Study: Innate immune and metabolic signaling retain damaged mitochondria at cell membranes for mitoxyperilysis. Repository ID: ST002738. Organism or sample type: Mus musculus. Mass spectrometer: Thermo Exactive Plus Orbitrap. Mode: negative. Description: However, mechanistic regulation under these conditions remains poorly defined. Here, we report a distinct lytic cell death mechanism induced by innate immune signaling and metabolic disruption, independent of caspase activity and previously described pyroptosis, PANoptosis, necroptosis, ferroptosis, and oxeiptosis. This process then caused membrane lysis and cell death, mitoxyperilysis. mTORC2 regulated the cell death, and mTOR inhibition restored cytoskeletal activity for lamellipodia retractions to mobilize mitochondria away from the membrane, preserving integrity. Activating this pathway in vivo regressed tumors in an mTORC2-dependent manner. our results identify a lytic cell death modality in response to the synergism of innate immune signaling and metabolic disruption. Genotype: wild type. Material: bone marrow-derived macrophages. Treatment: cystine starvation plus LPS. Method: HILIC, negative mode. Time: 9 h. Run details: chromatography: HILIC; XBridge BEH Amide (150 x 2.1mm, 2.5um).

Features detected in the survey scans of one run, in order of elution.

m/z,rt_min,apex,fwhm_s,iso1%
847.451,15.11,2.8e5,9,-
221.093,15.11,2.7e5,13,-
280.826,15.15,8.1e5,9,-
378.842,15.15,7.8e5,7,-
436.801,15.15,7.6e5,7,-
104.954,15.15,6.8e5,9,-
178.925,15.15,6.1e5,9,-
218.874,15.15,5.0e5,7,-
304.871,15.15,4.1e5,7,-
128.035,15.15,2.9e5,9,-
256.059,15.15,2.9e5,11,-
206.935,15.15,2.8e5,13,-
207.999,15.19,5.0e5,11,-
146.983,15.19,4.7e5,11,-
676.981,15.22,6.2e5,18,-
514.969,15.22,4.7e5,7,-
372.937,15.22,4.6e5,20,-
452.011,15.22,4.3e5,9,-
217.030,15.22,4.3e5,16,-
417.036,15.22,3.5e5,9,-
260.023,15.22,3.4e5,13,-
596.972,15.22,2.7e5,14,-
374.934,15.22,2.6e5,16,-
454.940,15.26,8.8e5,18,-
312.050,15.26,8.6e5,16,-
134.866,15.26,8.5e5,18,-
594.975,15.26,7.5e5,11,-
127.897,15.26,7.2e5,22,-
896.005,15.26,6.6e5,16,88
179.056,15.26,6.5e5,13,-
214.016,15.26,5.6e5,25,-
212.090,15.26,4.0e5,11,-
702.028,15.26,3.3e5,25,-
335.033,15.26,3.1e5,11,-
113.024,15.26,3.0e5,11,-
87.009,15.26,2.4e5,18,-
370.009,15.26,2.4e5,11,-
214.833,15.26,2.2e5,7,-
129.056,15.26,2.1e5,18,-
581.043,15.26,1.8e5,14,-
803.479,15.26,9.5e4,11,-
136.863,15.30,7.1e5,22,-
313.138,15.30,7.0e5,11,-
130.087,15.30,5.6e5,18,-
91.633,15.30,4.9e5,11,-
867.528,15.30,4.8e5,18,47
71.013,15.30,4.7e5,13,-
570.015,15.30,3.2e5,9,-
153.017,15.30,2.8e5,9,-
221.800,15.30,2.8e5,14,-
324.006,15.30,2.5e5,11,-
814.502,15.30,2.4e5,14,-
141.061,15.30,2.3e5,9,-
536.942,15.30,2.1e5,11,-
374.006,15.30,2.1e5,25,-
101.024,15.30,2.0e5,9,-
116.934,15.30,1.9e5,14,-
65.083,15.30,9.4e4,16,-
560.988,15.34,7.4e5,41,-
127.996,15.34,4.8e5,22,-
143.991,15.34,4.3e5,56,-
477.987,15.34,3.5e5,20,-
223.798,15.34,2.9e5,14,-
456.937,15.34,2.7e5,18,-
562.989,15.34,2.3e5,14,-
390.000,15.34,2.3e5,38,-
460.024,15.34,2.1e5,11,-
378.022,15.34,1.9e5,18,-
97.027,15.34,1.7e5,14,-
265.074,15.34,1.1e5,16,-
732.996,15.34,9.7e4,14,-
140.897,15.34,9.6e4,11,-
244.130,15.37,7.2e5,9,-
283.127,15.37,6.4e5,9,-
636.044,15.37,6.0e5,18,-
783.029,15.37,5.6e5,20,34
292.130,15.37,4.7e5,16,-
82.003,15.37,3.8e5,14,-
897.503,15.37,3.7e5,18,-
157.123,15.37,3.4e5,79,-
364.986,15.37,3.4e5,9,-
786.022,15.37,3.3e5,11,-
326.133,15.37,2.9e5,9,-
865.033,15.37,2.6e5,14,-
230.980,15.37,2.3e5,22,-
134.047,15.37,2.1e5,16,-
472.003,15.37,2.1e5,18,-
85.029,15.37,1.9e5,20,-
565.048,15.37,1.6e5,16,-
304.965,15.37,1.1e5,22,-
691.190,15.37,1.0e5,18,-
375.015,15.37,9.2e4,14,-
141.064,15.37,8.6e4,11,-
376.096,15.37,7.7e4,16,-
66.916,15.37,6.1e4,18,-
838.047,15.41,6.0e5,18,-
538.019,15.41,5.7e5,20,-
881.053,15.41,5.0e5,20,-
855.506,15.41,4.2e5,16,-
642.992,15.41,3.9e5,16,-
147.946,15.41,3.4e5,16,-
114.936,15.41,3.4e5,14,-
744.019,15.41,3.4e5,9,-
141.035,15.41,3.1e5,18,-
456.008,15.41,3.0e5,18,-
249.978,15.41,2.9e5,25,-
144.024,15.41,2.2e5,16,-
482.980,15.41,2.0e5,9,-
157.012,15.41,1.8e5,11,-
65.084,15.41,1.1e5,16,-
756.043,15.41,1.0e5,16,-
140.009,15.41,9.7e4,50,-
91.633,15.45,5.1e5,13,-
868.026,15.45,4.2e5,16,-
166.029,15.45,4.1e5,9,-
308.031,15.45,3.1e5,11,-
476.989,15.45,3.0e5,20,-
185.112,15.45,2.5e5,11,-
136.862,15.45,2.0e5,22,-
157.087,15.45,1.9e5,22,-
577.550,15.45,1.0e5,16,-
141.040,15.45,9.9e4,14,-
140.970,15.45,8.1e4,11,-
201.113,15.45,7.0e4,18,-
463.128,15.49,7.7e5,9,-
278.115,15.49,3.2e5,9,-
141.034,15.49,2.9e5,25,-
99.006,15.49,2.5e5,20,-
101.061,15.49,2.1e5,20,-
313.981,15.49,1.9e5,20,-
67.622,15.49,7.5e4,11,-
420.039,15.52,5.0e5,18,-
303.096,15.52,3.4e5,7,-
536.042,15.52,1.8e5,11,-
283.127,15.56,8.5e5,9,-
221.093,15.56,5.9e5,9,-
176.027,15.56,5.3e5,16,-
338.036,15.56,5.0e5,11,-
356.001,15.56,5.0e5,7,-
666.049,15.56,4.7e5,18,-
290.033,15.56,4.0e5,13,-
508.078,15.56,3.9e5,18,-
684.016,15.56,3.6e5,9,-
365.131,15.56,3.3e5,18,-
748.053,15.56,2.5e5,13,-
855.107,15.56,1.9e5,20,-
456.039,15.56,8.6e4,13,-
141.052,15.56,7.5e4,20,-
429.972,15.60,9.1e5,9,-
345.071,15.60,8.3e5,9,-
426.076,15.60,7.4e5,18,-
347.969,15.60,6.7e5,9,-
327.063,15.60,6.6e5,9,-
828.018,15.60,6.4e5,9,-
837.094,15.60,6.4e5,9,-
191.995,15.60,6.1e5,9,-
231.135,15.60,5.8e5,11,-
255.132,15.60,5.8e5,9,-
757.987,15.60,5.4e5,9,-
438.003,15.60,5.0e5,9,-
602.010,15.60,4.8e5,9,-
313.138,15.60,4.5e5,9,-
141.035,15.60,4.4e5,22,-
502.042,15.60,4.2e5,16,-
520.006,15.60,3.9e5,9,-
208.985,15.60,3.0e5,9,-
419.139,15.60,2.8e5,11,-
163.040,15.60,2.1e5,11,-
236.021,15.60,2.0e5,9,-
342.567,15.60,1.2e5,13,-
202.048,15.63,6.9e5,16,-
584.046,15.63,4.1e5,13,-
590.082,15.63,3.9e5,13,-
115.040,15.63,3.2e5,31,-
292.033,15.63,2.5e5,20,-
694.069,15.67,8.9e5,18,34
854.103,15.67,6.7e5,18,-
776.073,15.67,6.0e5,20,43
163.061,15.67,5.2e5,7,-
219.045,15.67,4.9e5,11,-
238.025,15.67,3.2e5,11,-
672.086,15.67,2.7e5,20,-
754.092,15.67,1.9e5,16,-
171.103,15.67,1.0e5,22,-
82.003,15.71,4.0e5,14,-
156.912,15.71,1.9e5,25,-
856.006,15.75,6.7e5,14,-
121.029,15.75,3.6e5,38,-
454.940,15.75,3.3e5,11,-
748.956,15.75,2.5e5,18,-
292.010,15.75,2.0e5,11,-
814.000,15.75,1.9e5,14,-
448.987,15.75,1.8e5,18,-
80.925,15.75,8.9e4,23,-
129.092,15.75,7.9e4,14,-
688.080,15.79,6.6e5,11,-
770.084,15.79,6.5e5,9,-
606.074,15.79,6.2e5,11,-
278.062,15.79,5.6e5,9,-
91.632,15.79,5.4e5,9,-
205.065,15.79,4.2e5,9,-
141.035,15.79,3.4e5,9,-
155.033,15.79,3.0e5,21,-
858.005,15.79,3.0e5,14,-
620.024,15.79,2.9e5,43,-
865.033,15.79,2.7e5,23,-
430.969,15.79,2.4e5,11,-
167.021,15.79,2.4e5,16,-
97.027,15.79,2.1e5,14,-
868.527,15.79,2.0e5,11,-
724.996,15.79,1.8e5,23,-
66.916,15.79,8.5e4,21,-
219.098,15.82,6.8e5,11,-
702.028,15.82,3.9e5,16,-
281.114,15.82,2.8e5,9,-
756.043,15.82,2.6e5,21,-
776.001,15.82,2.2e5,14,-
128.004,15.82,1.1e5,21,-
577.550,15.82,9.6e4,21,-
140.992,15.82,9.2e4,27,-
367.061,15.86,8.7e5,11,-
143.023,15.86,3.3e5,47,-
141.061,15.86,3.0e5,45,-
147.946,15.86,2.7e5,25,-
594.975,15.86,1.4e5,18,-
187.109,15.90,8.6e5,18,-
258.146,15.90,7.7e5,7,-
269.112,15.90,6.5e5,11,-
141.000,15.90,3.0e5,16,-
562.988,15.90,2.0e5,7,-
814.998,15.90,2.0e5,11,-
186.883,15.90,1.8e5,18,-
395.985,15.90,1.0e5,21,-
784.032,15.90,9.0e4,25,-
554.007,15.90,8.6e4,18,-
253.093,15.94,3.0e5,9,-
744.018,15.94,2.8e5,11,-
62.186,15.94,2.8e5,52,-
897.503,15.94,2.7e5,18,-
351.115,15.94,2.6e5,9,-
185.112,15.94,2.5e5,11,-
483.045,15.94,2.4e5,14,-
480.984,15.98,8.3e5,18,-
73.029,15.98,4.0e5,56,-
477.987,15.98,3.3e5,27,-
140.972,15.98,2.8e5,16,-
319.039,15.98,2.4e5,16,-
304.151,15.98,2.2e5,9,-
233.154,15.98,1.8e5,21,-
65.084,15.98,1.7e5,14,-
141.041,15.98,9.5e4,20,-
85.595,15.98,9.2e4,23,-
305.163,15.98,7.4e4,16,-
63.169,15.98,6.3e4,21,-
838.549,16.01,6.5e5,25,69
141.034,16.01,5.5e5,9,-
868.026,16.01,4.9e5,23,-
827.024,16.01,4.7e5,23,-
140.999,16.01,4.1e5,52,-
797.546,16.01,3.4e5,7,-
482.980,16.01,2.8e5,18,-
236.971,16.01,2.5e5,9,-
231.978,16.01,2.2e5,23,-
67.622,16.01,8.2e4,23,-
99.006,16.05,2.4e5,7,-
398.982,16.05,2.4e5,11,-
219.080,16.09,2.8e5,13,-
869.075,16.13,5.5e5,16,-
136.007,16.16,7.3e5,11,-
306.074,16.16,5.9e5,11,-
235.076,16.16,4.2e5,13,-
93.973,16.20,8.4e5,9,-
81.953,16.20,8.2e5,9,-
322.069,16.20,7.4e5,9,-
387.082,16.20,6.1e5,11,-
80.965,16.20,4.3e5,9,-
155.002,16.20,1.1e5,32,-
813.121,16.24,8.7e5,11,-
731.106,16.24,7.7e5,11,-
207.077,16.24,3.7e5,9,-
209.004,16.31,6.9e5,120,-
365.982,16.31,3.6e5,25,-
184.059,16.31,3.2e5,9,-
611.992,16.31,2.7e5,9,-
65.084,16.31,1.6e5,48,-
454.941,16.31,8.4e4,21,-
89.024,16.35,5.8e5,18,-
783.029,16.35,5.7e5,30,-
127.997,16.35,4.8e5,28,-
276.102,16.35,3.5e5,9,-
143.991,16.35,3.2e5,9,-
562.989,16.35,2.7e5,7,-
75.008,16.35,1.9e5,11,-
233.978,16.35,1.6e5,23,-
867.026,16.39,7.9e5,30,56
374.014,16.39,2.8e5,18,-
882.056,16.39,2.6e5,11,-
865.033,16.39,2.5e5,35,-
456.008,16.39,1.8e5,42,-
140.993,16.39,1.5e5,28,-
259.130,16.43,8.7e5,14,-
287.068,16.43,4.8e5,7,-
205.065,16.43,3.3e5,9,-
897.503,16.43,2.7e5,55,-
281.112,16.43,2.6e5,9,-
401.041,16.43,2.5e5,28,-
483.044,16.43,2.5e5,25,-
156.912,16.43,2.0e5,21,-
744.017,16.43,1.9e5,12,-
85.595,16.43,1.0e5,90,-
212.090,16.43,7.5e4,18,-
121.729,16.43,6.3e4,19,-
60.398,16.43,4.1e4,21,-
349.102,16.46,8.3e5,11,-
267.098,16.46,8.3e5,12,-
211.082,16.46,8.0e5,11,-
419.102,16.46,5.1e5,9,-
381.126,16.46,4.1e5,18,-
856.008,16.46,3.7e5,30,-
797.546,16.46,3.5e5,39,-
140.999,16.46,3.4e5,9,-
140.973,16.46,3.0e5,28,-
305.077,16.46,1.7e5,14,-
446.990,16.46,1.5e5,25,-
103.957,16.46,8.9e4,18,-
140.981,16.46,7.3e4,16,-
472.036,16.50,7.6e5,48,-
244.130,16.50,6.4e5,9,-
326.133,16.50,5.3e5,9,-
482.980,16.50,3.9e5,30,-
340.149,16.50,2.8e5,9,-
447.985,16.50,2.8e5,25,-
395.985,16.50,2.5e5,14,-
141.040,16.50,1.8e5,18,-
342.200,16.50,1.8e5,44,-
577.550,16.50,1.7e5,113,-
868.528,16.50,1.7e5,21,-
140.992,16.50,1.5e5,23,-
364.986,16.50,1.5e5,14,-
290.088,16.50,9.1e4,21,-
838.549,16.54,7.7e5,39,-
285.107,16.54,5.3e5,12,-
82.003,16.54,4.2e5,21,-
538.019,16.54,2.9e5,62,-
293.114,16.54,1.9e5,9,-
140.985,16.54,9.1e4,21,-
480.984,16.58,9.0e5,28,-
857.001,16.58,6.0e5,28,-
203.104,16.58,5.8e5,9,-
774.004,16.58,5.0e5,30,-
390.128,16.58,4.6e5,9,-
308.125,16.58,4.5e5,9,-
785.021,16.58,3.9e5,14,26
330.107,16.58,3.7e5,9,-
611.992,16.58,3.5e5,12,-
125.899,16.58,2.8e5,12,-
210.928,16.58,2.5e5,7,-
143.108,16.58,1.7e5,30,-
141.038,16.58,1.6e5,21,-
422.937,16.58,1.0e5,28,-
67.622,16.58,9.1e4,102,-
826.023,16.62,5.9e5,30,45
529.988,16.62,3.5e5,14,-
144.025,16.62,2.0e5,35,-
283.979,16.62,1.9e5,25,-
756.545,16.62,1.8e5,14,-
584.947,16.62,1.0e5,23,-
62.186,16.66,2.9e5,150,-
119.017,16.66,2.8e5,9,-
97.027,16.66,2.1e5,21,-
880.553,16.66,2.0e5,14,-
390.000,16.66,1.1e5,37,-
340.934,16.66,8.8e4,14,-
65.082,16.66,6.3e4,39,-
64.808,16.66,6.0e4,55,-
881.053,16.70,7.7e5,44,-
141.061,16.70,2.9e5,25,-
87.008,16.70,2.6e5,12,-
140.009,16.70,8.1e4,35,-
505.768,16.70,8.1e4,25,-
65.084,16.70,4.5e4,16,-
91.633,16.74,7.6e5,75,-
846.044,16.74,6.4e5,9,-
499.095,16.74,2.4e5,9,-
147.946,16.74,2.0e5,16,-
691.190,16.74,1.9e5,48,-
141.035,16.77,3.6e5,18,-
565.048,16.77,2.2e5,19,-
304.966,16.77,9.7e4,37,-
239.087,16.77,7.5e4,16,-
341.197,16.81,7.1e5,234,-
636.112,16.81,6.9e5,9,-
554.108,16.81,6.7e5,14,-
472.104,16.81,5.3e5,12,-
456.048,16.81,4.2e5,12,-
374.044,16.81,4.1e5,16,-
620.055,16.81,3.8e5,9,-
538.050,16.81,3.7e5,9,-
718.116,16.81,3.2e5,9,-
119.035,16.81,3.2e5,9,-
